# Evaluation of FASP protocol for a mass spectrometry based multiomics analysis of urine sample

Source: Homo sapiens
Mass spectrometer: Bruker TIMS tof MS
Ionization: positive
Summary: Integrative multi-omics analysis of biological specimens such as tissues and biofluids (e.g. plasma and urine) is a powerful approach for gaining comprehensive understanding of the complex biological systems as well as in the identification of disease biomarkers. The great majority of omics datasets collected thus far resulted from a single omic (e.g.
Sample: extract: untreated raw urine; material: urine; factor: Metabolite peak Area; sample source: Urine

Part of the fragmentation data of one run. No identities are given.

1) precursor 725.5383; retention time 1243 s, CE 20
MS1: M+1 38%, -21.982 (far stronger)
strong (>30%): 46.0642 357.1966 725.5383
medium (5-30%): 46.0715 47.0713 117.0274 317.2108 339.1870 358.1992 359.2131 360.2033 361.2269 422.9210 636.4641 664.5693 723.4385 723.4890 723.5594

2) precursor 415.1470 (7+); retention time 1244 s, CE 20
strong (>30%): 41.0370 43.0536 45.0322 46.0653 58.0728 116.0506 142.9365 144.9318 144.9398 415.1444 417.0424 417.2131 417.2552
medium (5-30%): 199.1445 213.9583 387.1667 417.0322 417.2859

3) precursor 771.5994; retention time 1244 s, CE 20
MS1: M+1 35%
strong (>30%): 771.5988
medium (5-30%): 69.0687 184.0686 195.0947 226.0116 226.9477 333.1955 335.2138 336.2183 354.1787 430.9059 430.9656 489.3459 515.3613 516.3677 703.5562 704.5576 769.5886

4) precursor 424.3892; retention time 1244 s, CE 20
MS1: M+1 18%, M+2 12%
strong (>30%): 424.3903
medium (5-30%): 57.0689 81.0688 107.0828 218.9175 242.0024 321.2724 357.1413 358.0168
weak (<5%): 67.9735 126.9690 136.1674 193.7781 232.9635 244.2866 262.9969 323.7873 329.7965

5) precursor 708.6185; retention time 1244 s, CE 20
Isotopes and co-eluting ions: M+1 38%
strong (>30%): 46.0651 339.1892 369.3472 706.5644
medium (5-30%): 119.0832 134.9999 135.1132 186.0787 215.1756 277.2155 278.2163 337.2183 338.2242 341.2039 343.2202 371.1580 495.2612 643.5104

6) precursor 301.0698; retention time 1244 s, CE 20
strong (>30%): 119.0829 132.1025 230.2445 256.2584
medium (5-30%): 42.8919 52.9807 58.3859 60.8738 110.4983 111.8871 170.4420 175.9084 190.9573 192.6595 195.5324 226.5220 237.2968 248.7928

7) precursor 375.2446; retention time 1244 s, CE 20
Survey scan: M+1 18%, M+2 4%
strong (>30%): 375.2446
weak (<5%): 52.9992 91.0223 137.1305 329.0029 332.2171 345.4183

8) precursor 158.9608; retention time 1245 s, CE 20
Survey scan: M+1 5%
strong (>30%): 55.0530
medium (5-30%): 65.9058 72.0019 76.8859 93.1247 134.9560

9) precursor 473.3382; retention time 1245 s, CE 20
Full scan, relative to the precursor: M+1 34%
strong (>30%): 473.3363
medium (5-30%): 45.0334 142.9366 265.9567 270.9712 369.2557 404.3094 433.4024
weak (<5%): 55.0156 55.9522 91.0808 142.9102 163.1631 197.7717 239.8312 243.1039 250.7203 255.8078

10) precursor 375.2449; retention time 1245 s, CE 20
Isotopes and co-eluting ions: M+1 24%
strong (>30%): 375.2453
weak (<5%): 158.0003 238.0428 241.9891

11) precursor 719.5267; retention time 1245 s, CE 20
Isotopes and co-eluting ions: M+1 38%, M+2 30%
strong (>30%): 59.0610 349.2315 351.2096 717.5131 717.5748 719.5276
medium (5-30%): 173.1319 181.0798 242.9183 337.1935 349.1935 350.2358 353.2322 384.0221 421.2844 463.2126 624.2909 717.6656

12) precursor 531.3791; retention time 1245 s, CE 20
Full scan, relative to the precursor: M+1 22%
strong (>30%): 531.3808
medium (5-30%): 114.0637 146.0326 343.1247 402.2860 449.1944 464.3824 465.3865 466.2017
weak (<5%): 49.0588 75.1075 241.0205 244.0753 296.0663 330.6876 384.8194 411.2722 413.9923

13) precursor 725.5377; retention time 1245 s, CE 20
strong (>30%): 46.0640 357.1998 359.2155 725.5377
medium (5-30%): 47.0681 139.5742 203.1776 247.2406 262.9431 317.2049 341.2045 343.1295 356.2260 358.2007 369.3470 685.5397 686.5469 723.5700

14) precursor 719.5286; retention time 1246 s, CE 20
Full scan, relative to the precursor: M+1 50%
strong (>30%): 59.0592 349.2308 717.5679 719.5273
medium (5-30%): 184.0685 267.9603 295.1523 349.1938 350.2357 351.2098 353.2288 355.1771 355.2378 369.3454 407.8873 687.5600 717.5112 717.6053

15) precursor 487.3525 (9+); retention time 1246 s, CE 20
strong (>30%): 46.0649 424.3935 442.4008 487.3577
medium (5-30%): 125.0791 158.1319 167.0079 282.9468 311.0020 358.0260 425.3918 426.4007 443.4035 489.0730 489.3611 489.3823 489.4162 490.4384

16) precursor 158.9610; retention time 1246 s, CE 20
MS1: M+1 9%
strong (>30%): 55.0430 67.0643 72.0019 93.0473 94.0309 147.9136

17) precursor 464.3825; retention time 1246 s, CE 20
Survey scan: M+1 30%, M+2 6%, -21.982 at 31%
strong (>30%): 464.3831
weak (<5%): 71.0848 127.0350 224.2476 346.1645 349.1982 357.1443

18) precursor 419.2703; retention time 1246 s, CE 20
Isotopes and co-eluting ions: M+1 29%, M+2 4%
strong (>30%): 419.2716
medium (5-30%): 52.9991
weak (<5%): 57.0703 90.9742 149.0202

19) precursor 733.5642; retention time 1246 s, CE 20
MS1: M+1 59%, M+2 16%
strong (>30%): 365.2239 733.5635
medium (5-30%): 142.9364 184.0715 195.1000 233.1126 247.0881 294.0392 365.1891 366.2290 386.1684 464.3028 478.3300 731.5485
weak (<5%): 72.0792 317.2172 475.9612 668.5942

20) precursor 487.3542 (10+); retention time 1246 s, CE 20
strong (>30%): 46.0646 424.3914 425.3967 442.4012 487.3557
medium (5-30%): 43.0608 46.0749 49.9269 75.0246 158.1333 207.1057 281.4420 305.1815 310.9997 426.3932 443.4057 443.4359 489.3988

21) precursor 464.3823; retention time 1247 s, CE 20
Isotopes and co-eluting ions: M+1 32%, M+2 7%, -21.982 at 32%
strong (>30%): 464.3829
weak (<5%): 135.0049 142.9342 158.9627 378.1861 432.2448

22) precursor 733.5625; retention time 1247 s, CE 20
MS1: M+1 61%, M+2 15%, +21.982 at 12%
strong (>30%): 365.2254 733.5642
medium (5-30%): 124.9982 184.0709 186.0670 365.2620 366.2263 367.2376 521.3936 713.4413 720.4606 731.5650
weak (<5%): 363.1829 426.3242 497.3319 596.8360 662.4907 709.7762

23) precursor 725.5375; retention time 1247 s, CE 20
strong (>30%): 46.0644 357.1990 725.5386
medium (5-30%): 135.1144 146.9806 257.2198 315.2238 317.2018 339.1900 358.2035 359.2304 360.2203 369.3477 402.3961 685.5500 686.5413 715.4834 723.5131

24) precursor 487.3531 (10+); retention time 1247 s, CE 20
strong (>30%): 46.0642 46.0718 176.1438 424.3914 487.3517
medium (5-30%): 90.9746 158.1344 158.1511 196.0067 243.0922 281.9297 313.0989 413.2228 425.3976 426.3928 443.4035 489.3203 489.4237

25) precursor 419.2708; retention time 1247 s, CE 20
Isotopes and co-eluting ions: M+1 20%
strong (>30%): 419.2702
weak (<5%): 43.0585 53.0000 128.1392 149.0184 167.0327 174.1222 293.1362 333.1585 348.2517 354.2168 390.0573 402.7854

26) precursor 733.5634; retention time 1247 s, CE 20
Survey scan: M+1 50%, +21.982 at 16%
strong (>30%): 365.2251 733.5620
medium (5-30%): 72.0791 133.0838 134.9999 158.9580 184.0714 271.2420 277.2110 317.2034 334.2023 363.2468 364.2074 365.2592 366.2247 552.4927 667.5338 731.5339

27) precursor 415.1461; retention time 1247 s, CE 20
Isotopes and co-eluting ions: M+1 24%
strong (>30%): 45.0353 89.0583 128.1405 172.1162 239.9671 286.0351
medium (5-30%): 132.8318 170.1138 173.8611 200.8961 232.2588 269.0209 272.1648 275.0974 288.0087 313.2768 321.7175 363.9771

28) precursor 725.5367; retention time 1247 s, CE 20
strong (>30%): 46.0643 357.1988 725.5361
medium (5-30%): 42.0338 133.1013 226.9458 295.2232 330.2392 339.1830 357.2740 358.1995 360.2142 369.3459 589.4798 685.5510 686.5441 723.7770 723.8909

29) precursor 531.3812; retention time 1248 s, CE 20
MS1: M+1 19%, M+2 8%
strong (>30%): 531.3824
medium (5-30%): 203.9928 226.9452 250.1779 270.9730 350.1813 385.1685 463.2031 465.3850 466.8221 470.3775 529.3565
weak (<5%): 44.9310 46.0504 185.1082 211.2469 218.8806 225.7892

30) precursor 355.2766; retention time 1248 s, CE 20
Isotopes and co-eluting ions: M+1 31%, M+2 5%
strong (>30%): 58.0635 355.2762
medium (5-30%): 110.1417 113.9717 114.8492 156.1178 168.8698 176.1482 188.9082 247.8665 259.7951 292.0129 319.7528 319.7753 326.1133

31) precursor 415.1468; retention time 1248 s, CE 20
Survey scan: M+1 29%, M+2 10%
strong (>30%): 44.0559 75.9924 142.9352 177.1597 271.1498
medium (5-30%): 147.0128 152.9098 184.1514 244.1343 246.1201 305.8382 366.6989 373.2895

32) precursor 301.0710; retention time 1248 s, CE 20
strong (>30%): 175.0276
medium (5-30%): 59.5445 61.6982 67.1184 92.1007 130.6633 130.7101 136.4207 154.6093 159.1924 168.8534 170.0524 181.0802 192.1755 217.1354 240.2208 243.5403 274.0973

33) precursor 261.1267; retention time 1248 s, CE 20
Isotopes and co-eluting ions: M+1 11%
strong (>30%): 261.1270
medium (5-30%): 59.9895 79.0526 107.0691 118.0719 147.0620 198.1027
weak (<5%): 172.8140 236.9773 251.7617

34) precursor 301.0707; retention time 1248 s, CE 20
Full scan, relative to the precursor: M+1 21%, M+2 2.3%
strong (>30%): 131.0822 144.1015
medium (5-30%): 46.9076 55.0156 81.0618 82.9147 90.9099 163.1973 191.9098 262.1081 296.0176

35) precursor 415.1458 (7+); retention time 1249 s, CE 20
strong (>30%): 142.9356
medium (5-30%): 82.9418 117.0510 171.0043 301.1417 415.1447 417.0322
weak (<5%): 41.5500 48.7588 58.9638 69.3907 85.0058 88.8656 101.2088 101.5126 109.6787 130.7640 145.9019

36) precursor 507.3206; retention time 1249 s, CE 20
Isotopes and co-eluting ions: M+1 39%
strong (>30%): 507.3208
medium (5-30%): 86.0949 126.0641 155.0632 216.1366 245.1441 265.9543 363.2430 371.1524 373.2079 402.2601 421.2127
weak (<5%): 155.0739 184.1301 184.9158 205.8067 210.0334 420.3551

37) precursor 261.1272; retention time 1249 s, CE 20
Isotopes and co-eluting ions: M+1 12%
strong (>30%): 261.1271
medium (5-30%): 62.9815 79.0576 203.0406
weak (<5%): 62.9913 126.1433 130.0424 149.1549 201.2572 208.2332

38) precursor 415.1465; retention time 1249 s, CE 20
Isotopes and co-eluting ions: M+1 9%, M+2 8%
strong (>30%): 116.0501 142.9370
medium (5-30%): 88.0199 160.9486 268.0187 302.1414 314.2684 349.2065 357.1422 415.1434
weak (<5%): 149.1549 224.0732 254.2366 255.2601 275.1222 297.2520 333.2133

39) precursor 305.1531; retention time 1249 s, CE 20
strong (>30%): 58.0640 305.1535
medium (5-30%): 57.9315 62.9812 77.6480 212.2370 213.2373
weak (<5%): 45.6142 47.7978 87.9966 102.7324 120.7960 167.5651 197.5772 218.0907 261.2411 263.6830 271.1907

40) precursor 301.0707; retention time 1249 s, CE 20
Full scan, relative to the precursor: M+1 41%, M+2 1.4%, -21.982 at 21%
strong (>30%): 45.0320 301.0720
medium (5-30%): 55.0063 73.8920 146.0387 169.1681 249.8252 268.2790

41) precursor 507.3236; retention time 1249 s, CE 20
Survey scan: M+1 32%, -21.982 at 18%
strong (>30%): 507.3226
medium (5-30%): 53.0026 127.0346 142.0565 172.0626 279.8393 287.1453 301.2057 313.1176 323.2155 336.2121 371.1664 436.2475
weak (<5%): 164.1605 165.1002 268.9951 421.2143 422.2220

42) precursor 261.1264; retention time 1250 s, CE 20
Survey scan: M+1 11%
strong (>30%): 261.1269
medium (5-30%): 62.9810 148.0320
weak (<5%): 50.9168 58.9155 92.8594 106.9942 135.1277 182.9249 186.8916 219.7604 252.0186

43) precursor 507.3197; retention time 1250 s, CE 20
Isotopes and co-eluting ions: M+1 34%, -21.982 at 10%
strong (>30%): 507.3224
medium (5-30%): 62.9812 129.9830 216.9275 266.9390 306.2141 441.2915 441.3300
weak (<5%): 62.0047 73.9406 167.0731 310.1633 326.2633 356.8607 383.3224 399.2053 428.3618 435.0826

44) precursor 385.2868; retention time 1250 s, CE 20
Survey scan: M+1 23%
strong (>30%): 46.0664 123.1144 149.1297 157.1190 385.2868
medium (5-30%): 46.0743 47.0714 114.9772 136.1674 136.9609 184.1813 184.2197 206.1518 241.1620 242.8981 249.1053 311.6848 353.8534

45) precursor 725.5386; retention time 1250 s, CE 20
strong (>30%): 46.0651 357.1979 725.5363
medium (5-30%): 109.0971 147.1159 271.9807 317.2057 339.1842 355.1873 358.2020 359.2099 369.3536 593.1010 625.5088 685.4221 686.5490 723.4555 723.5627

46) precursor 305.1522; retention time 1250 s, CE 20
strong (>30%): 58.0654 305.1516
medium (5-30%): 60.0440 60.6751 91.0523 208.0954 212.2322
weak (<5%): 52.0989 65.1298 67.9217 70.0390 71.9153 73.3929 128.8123 136.3289 164.2451 164.7127 213.1874

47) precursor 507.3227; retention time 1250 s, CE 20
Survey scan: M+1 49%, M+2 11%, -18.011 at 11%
strong (>30%): 507.3211
medium (5-30%): 55.0543 128.0391 135.0039 155.0647 304.9613 371.1667 421.2077 440.1425 446.9051
weak (<5%): 71.8846 77.9757 127.9237 139.8250 169.0127 205.9037 251.1187 288.7080

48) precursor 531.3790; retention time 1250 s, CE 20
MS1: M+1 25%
strong (>30%): 531.3813
medium (5-30%): 162.0511 165.9187 226.9428 349.1764 355.1491 464.3837 465.3830 486.3453
weak (<5%): 79.0928 204.8720 259.2482 291.8571 301.8656 327.6991

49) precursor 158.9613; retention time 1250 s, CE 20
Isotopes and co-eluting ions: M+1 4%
strong (>30%): 58.0644
medium (5-30%): 105.0779 121.8485 133.0746

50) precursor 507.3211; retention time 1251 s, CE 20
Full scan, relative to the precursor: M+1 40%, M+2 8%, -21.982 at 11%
strong (>30%): 507.3224
medium (5-30%): 171.0578 270.0501 317.0992 394.2900 421.2141 422.2161 439.1408 505.3023
weak (<5%): 42.0703 86.8679 241.7238 243.8397 268.9152 298.1687 327.7673 367.9641 423.0258

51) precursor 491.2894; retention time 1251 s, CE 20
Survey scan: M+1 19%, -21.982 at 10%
strong (>30%): 491.2916
medium (5-30%): 45.0321 86.0935 320.2330 357.1418 385.1715
weak (<5%): 59.0700 77.8897 224.2426 266.7982 297.8865 377.8707 381.1792 403.9769 406.3338 451.3885

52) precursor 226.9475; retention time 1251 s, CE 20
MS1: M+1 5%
strong (>30%): 43.0544 90.9746
medium (5-30%): 110.1516 130.0891 178.0768 182.0184 195.7962

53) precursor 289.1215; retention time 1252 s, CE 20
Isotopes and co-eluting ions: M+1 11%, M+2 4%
strong (>30%): 289.1223
medium (5-30%): 132.0880 242.2546
weak (<5%): 200.9095 213.1426 282.2127

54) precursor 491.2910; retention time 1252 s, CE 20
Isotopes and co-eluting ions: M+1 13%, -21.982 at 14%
strong (>30%): 491.2904
medium (5-30%): 51.9129 57.0685 135.0015 318.2027 357.1364 381.2570
weak (<5%): 48.9884 89.0850 148.0551 151.0497 181.0548 247.1494 273.7994 278.8169 380.4537 442.6754 479.2683

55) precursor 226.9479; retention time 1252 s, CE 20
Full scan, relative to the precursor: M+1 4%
strong (>30%): 45.0331 91.0043
medium (5-30%): 46.0440 64.8890 105.0876 126.9212 135.9236 188.8218 191.0572 213.1403

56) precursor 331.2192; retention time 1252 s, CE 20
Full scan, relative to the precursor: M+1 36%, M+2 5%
strong (>30%): 91.0525 331.2210
medium (5-30%): 75.9927 107.0982 112.0451 120.9066 124.0794 129.9853 136.9315 140.0834 188.0106 191.1832 247.1494 270.9164

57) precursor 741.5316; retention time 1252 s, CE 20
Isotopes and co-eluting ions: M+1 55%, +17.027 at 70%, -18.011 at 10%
strong (>30%): 369.3482 373.1926 741.5280
medium (5-30%): 60.0802 161.1296 219.2081 226.9471 233.0743 233.2207 247.1697 330.1680 370.3542 374.1974 402.1403 663.5565 671.6007 701.5264 739.5927

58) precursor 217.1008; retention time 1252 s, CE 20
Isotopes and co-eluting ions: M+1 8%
strong (>30%): 44.9774 131.0679 217.1006
medium (5-30%): 62.9890 85.8659 97.8564 111.9936 116.9439 131.0805 152.0597 167.8623 203.2017 203.8231

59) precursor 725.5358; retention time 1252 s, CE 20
strong (>30%): 46.0646 357.1982 725.5370
medium (5-30%): 47.0712 113.0574 121.1001 203.1773 261.1398 317.2059 339.1852 341.2276 355.1726 359.2148 369.3468 675.4513 723.5485 723.5763 723.9781

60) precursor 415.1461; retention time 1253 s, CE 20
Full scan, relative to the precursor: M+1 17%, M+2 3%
strong (>30%): 59.0472 124.9970 142.9363 143.9363 155.9586 181.1293 311.2548 397.2887
medium (5-30%): 46.0142 78.9433 91.0568 185.1253 253.2102 259.8812 340.7610 369.6605 400.3459

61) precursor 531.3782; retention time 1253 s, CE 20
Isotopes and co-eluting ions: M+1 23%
strong (>30%): 531.3778
medium (5-30%): 162.0468 219.0299 226.9480 286.9447 338.1315 345.1264 424.3920 464.3814 529.3634
weak (<5%): 61.0395 105.1327 139.1771 160.8426 240.8888 256.3058 267.2296 529.4407

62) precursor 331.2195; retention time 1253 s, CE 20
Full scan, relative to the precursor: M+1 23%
strong (>30%): 240.2668 241.2691 258.1439 331.2188
medium (5-30%): 48.9202 65.9798 82.9534 135.1715 136.1821 143.8625 155.9725 166.0548 212.1021 214.7611 235.7401 315.7688

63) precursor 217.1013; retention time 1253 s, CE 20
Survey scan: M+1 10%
strong (>30%): 217.1008
medium (5-30%): 85.9445 95.9164 174.9966 186.0674 186.9776 212.8307 215.0053

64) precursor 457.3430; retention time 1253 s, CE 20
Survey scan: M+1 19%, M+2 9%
strong (>30%): 457.3428
medium (5-30%): 43.0184 129.9856 136.0466 142.9380 206.0215 209.0129 261.1340 389.2167 397.2850 416.1471
weak (<5%): 52.8983 130.8790 131.8735 146.8908 201.9624 229.1982 230.0365

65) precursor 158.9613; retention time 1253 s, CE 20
strong (>30%): 77.5378 94.2215 99.2952 109.0327 109.1509 112.1233

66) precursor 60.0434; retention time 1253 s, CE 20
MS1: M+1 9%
strong (>30%): 42.6267 53.6348 55.8770

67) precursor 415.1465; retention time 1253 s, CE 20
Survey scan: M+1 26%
strong (>30%): 45.0331 57.0802 142.9370 226.9740 412.2765 415.1466
medium (5-30%): 52.9029 73.0540 160.9363 217.2142 226.0916 250.9244 265.8133 271.1489 306.2782 329.2487 341.1000 359.1953

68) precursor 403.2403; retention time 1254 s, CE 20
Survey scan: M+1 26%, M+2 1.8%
strong (>30%): 403.2375
medium (5-30%): 129.9849 197.9709 283.2614 322.1327
weak (<5%): 40.9606 51.9175 72.0873 81.0216 106.0371 118.0342 124.0339 136.9205 150.1088 179.1354 273.2439 357.1967 363.9045

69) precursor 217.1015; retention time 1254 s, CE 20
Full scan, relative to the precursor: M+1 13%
strong (>30%): 53.0366 217.1018
medium (5-30%): 47.5644 97.3502 100.0766 100.2875 103.6905 117.1616 147.7302 152.7233 153.7077

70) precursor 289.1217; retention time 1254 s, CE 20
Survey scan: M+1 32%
strong (>30%): 70.0641 289.1213
medium (5-30%): 66.9949 146.0935 228.0384 281.0521

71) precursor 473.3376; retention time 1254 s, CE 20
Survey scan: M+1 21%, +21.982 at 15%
strong (>30%): 473.3380
medium (5-30%): 42.0410 135.0016 270.9687 297.1623 413.1331
weak (<5%): 52.0785 81.8975 124.0829 208.1833 300.0851 329.0548 337.1194 349.7969 374.2893 388.0636 408.8755 459.5259

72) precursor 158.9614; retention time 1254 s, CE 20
strong (>30%): 44.9226 73.0862 139.8305 152.0403

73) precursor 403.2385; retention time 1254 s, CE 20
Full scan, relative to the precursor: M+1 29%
strong (>30%): 403.2411
medium (5-30%): 129.9849 158.9607 194.1110 197.9707 265.9566 360.3250
weak (<5%): 77.9105 90.9800 171.0211 338.3210 343.1291 366.2777

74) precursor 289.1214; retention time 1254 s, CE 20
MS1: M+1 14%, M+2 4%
strong (>30%): 106.0843 289.1210
medium (5-30%): 111.1204 129.0657 142.8351 146.0941 158.1312 200.7714 225.9262 238.9169 257.7194 262.2939
